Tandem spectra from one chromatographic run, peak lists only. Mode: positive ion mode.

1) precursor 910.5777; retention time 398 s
strong (>30%): 863.5760 805.5278 908.5167 173.0240 869.2488 356.3178 906.6277 908.0696 184.8949 587.3776 718.1445 843.9656 861.7770 261.1199 771.0435 563.3004 764.4709 785.9883 862.4849 473.1247 863.8535 357.1862

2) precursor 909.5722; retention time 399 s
strong (>30%): 909.5852
medium (5-30%): 864.5697 905.6187 313.2674 162.0571 261.9802 797.0082 906.5939 677.8939 413.2044 863.5420
weak (<5%): 354.9717 549.2804 357.8239 866.3770 145.0858 473.3139 811.5117 872.8369 907.5057 174.0840 582.9507

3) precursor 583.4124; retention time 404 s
strong (>30%): 117.0908 215.1481 581.4150 534.1642 558.0031 89.0604
medium (5-30%): 572.4064 186.1270 303.2043 81.0284 244.1697 331.2144 422.9262 566.3016 280.2948 372.8909 386.2742 558.0463 559.0087 300.2758 581.2731 176.1357

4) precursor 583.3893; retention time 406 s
strong (>30%): 583.3931
medium (5-30%): 215.1471 186.1302 558.0136 118.0901 283.2628 176.1320 99.0437 197.0790 297.1624 152.9758 581.4269 534.6962 309.9061 195.0217 85.1018 175.1340 234.1805 425.3137 572.4059 371.2487 494.0189

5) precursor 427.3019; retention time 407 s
strong (>30%): 427.3039
medium (5-30%): 109.0992 348.9152 301.1443 363.0191

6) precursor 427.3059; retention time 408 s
strong (>30%): 427.3039
medium (5-30%): 253.1044 205.0862 425.1927 327.8321 146.9165 312.1587 405.2831 369.3560 339.8162 365.2944 405.3118 344.0227

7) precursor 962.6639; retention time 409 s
strong (>30%): 962.6639 87.0452
medium (5-30%): 921.6170 337.1771 415.2551 812.7378 685.1080 178.1235 854.4045 924.6415 81.0746 946.6429
weak (<5%): 886.7651 958.1707 958.6925 504.0984 959.4698 377.2694 760.8007 798.9921 925.3530 646.5660

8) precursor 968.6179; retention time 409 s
strong (>30%): 968.6135
medium (5-30%): 88.0482 87.0404 964.6638 357.1165 828.0867 276.1396 303.6840 456.2724 922.5953 913.0011 921.6209 863.5734 866.5660 411.2085 310.8416 964.8658 182.8928 921.5804 262.1467 352.1575 966.3816

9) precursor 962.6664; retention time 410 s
strong (>30%): 962.6659
medium (5-30%): 145.0812 803.9525 203.1313 471.2907 956.9933 340.7758 796.0151 921.6261 87.0437 99.0799 117.0663 402.2265 432.8138 718.1657 915.2801 575.3289 288.8374 871.3166 921.9925 377.2499 393.9958

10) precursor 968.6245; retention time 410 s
strong (>30%): 968.6346
medium (5-30%): 964.6777 922.6021 966.6789 458.7253 921.6353 266.8466 864.6278 806.0110 863.5768 147.0847 99.0793 126.0588 347.1705 879.8001 319.2025 269.1357 924.6740 286.2534 961.0643 169.1929 555.6594

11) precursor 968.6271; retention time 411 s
strong (>30%): 968.6285 921.6066
medium (5-30%): 964.6534 140.0693 317.0590 553.3574 135.0836 514.6210 296.1964 131.0835 171.1128 635.8776 307.1895 657.3463 965.6792 307.1647 949.0021 951.9031 251.9319 384.1435 838.8031 922.6299

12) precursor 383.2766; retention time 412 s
strong (>30%): 383.2756
medium (5-30%): 381.3290 304.2589 381.2497 117.0699 307.2551 381.0391 365.2799 258.1308 381.2329 171.1365
weak (<5%): 259.1002 186.0893 344.9722 248.0535 339.3433

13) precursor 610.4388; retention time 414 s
strong (>30%): 117.0914
medium (5-30%): 215.1452 186.1250 233.1754 602.4637 513.6118 302.2083 593.5651 372.1044 331.7357 81.0306 219.1466 563.8539 135.1060 244.1667 468.9140 591.4430 175.1342 262.7036 349.7888 570.9322 405.9391

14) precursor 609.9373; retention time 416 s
strong (>30%): 117.0920 609.9382 186.1235
medium (5-30%): 607.4435 157.1258 233.1732 99.0808 175.1298 302.7120 601.4471 204.1547 604.4728 601.4086 475.3837 245.1702 353.2433 494.2318 302.2075 125.1010 429.2789 285.8948 81.0266

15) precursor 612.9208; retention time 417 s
strong (>30%): 612.9180 117.0908
medium (5-30%): 244.1656 81.0313 448.2932 186.1227 215.1440 157.1039 233.1770 510.8163 119.0866 418.7890 293.1091 495.7786 610.4348 601.9428 179.0961 280.2249 227.1991 302.2073 251.0873 159.1389

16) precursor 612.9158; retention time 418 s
strong (>30%): 612.9186
medium (5-30%): 447.2962 273.1850 244.1649 601.4348 609.9301 186.1242 81.0316 561.3521 289.1180 610.4500 610.9324 435.3011 607.4248 551.1625 610.9919 184.8914 215.1449 311.2930 601.8765 117.0934 175.1341

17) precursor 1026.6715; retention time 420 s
strong (>30%): 1026.6638
medium (5-30%): 1022.7324 980.6547 979.6770 198.0121 597.1980 1022.4420 396.0506 968.6107 948.1718 1004.6992 1023.7168 921.6097 652.3062 117.0884 933.6430 981.6384 1022.5512
weak (<5%): 727.5493 857.3699

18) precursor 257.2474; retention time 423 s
strong (>30%): 257.2492
medium (5-30%): 103.0740 81.0647 111.0796 149.0958 165.8851 240.2395 181.1567 246.7299 177.1620 115.0748 93.0753
weak (<5%): 89.0584 97.1016 219.8722

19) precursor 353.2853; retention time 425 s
strong (>30%): 331.3073
medium (5-30%): 332.3078 99.0610 313.2964 117.0824 349.3206 93.0355 293.1653 97.1023 75.0260 107.0490 153.1607 311.1699 351.1818 95.0145 351.0386 117.0333 233.1145 97.0427 145.1054 187.1510 285.2589

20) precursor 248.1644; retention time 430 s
strong (>30%): 124.0864
medium (5-30%): 165.1106 189.1198 221.1419 124.0147 148.9870 102.0508 148.0824 206.1355
weak (<5%): 173.1281

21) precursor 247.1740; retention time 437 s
strong (>30%): 124.0868
medium (5-30%): 125.0881 206.1435 83.0614 166.1191 230.1417
weak (<5%): 211.1069 148.0827 167.9747

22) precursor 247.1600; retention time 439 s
strong (>30%): 124.0869
medium (5-30%): 206.1484 189.1143 233.1525 205.2580 221.1468 245.2957 202.1091 148.0926 165.1178

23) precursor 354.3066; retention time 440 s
strong (>30%): 331.3033 332.3087 95.0166
medium (5-30%): 117.0740 131.0916 313.2926 314.2918 176.1255 337.2941 139.0798 315.2574 351.3239 147.0848 203.1835 280.9225 99.0626 248.0671 149.0949 111.1161 121.0944 349.2880 111.0609

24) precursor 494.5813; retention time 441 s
strong (>30%): 87.0431 374.0177 381.1862 239.9258 253.1827 395.7760 232.9326 448.2311 492.5501 375.2511 367.0326 441.8001 472.2462 475.2823

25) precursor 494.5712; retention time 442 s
strong (>30%): 494.5684 202.8517
medium (5-30%): 492.5209 191.1834 158.9703 432.7248 491.3107 211.0430

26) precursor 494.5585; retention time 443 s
strong (>30%): 494.5626
medium (5-30%): 255.2378 468.6860 136.0625 242.2866 447.3906 435.3233 115.0777 479.2368 492.0083 492.5550 96.0871 426.9767

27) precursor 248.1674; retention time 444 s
strong (>30%): 124.0866
medium (5-30%): 125.0908 165.1116 83.0415 148.0884 189.1137 246.1983 147.8478

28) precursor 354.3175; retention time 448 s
strong (>30%): 354.3182 331.3041 332.3028 75.0243
medium (5-30%): 313.2900 331.2612 135.0853 352.3523 131.0889 95.0155 99.0635 113.0246 295.2776 148.1201 177.1110 117.0678 314.2753 129.0689 214.2006 100.0313 111.0538 154.0928

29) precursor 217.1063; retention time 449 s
strong (>30%): 217.1026
medium (5-30%): 156.1789

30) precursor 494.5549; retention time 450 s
strong (>30%): 157.1273 169.0861 365.8007 205.9825 429.9477 219.9728 492.5523 491.3036

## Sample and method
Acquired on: maXis
Study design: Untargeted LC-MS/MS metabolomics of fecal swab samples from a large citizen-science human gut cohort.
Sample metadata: run type: blank
Data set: AmericanGut3K dataset
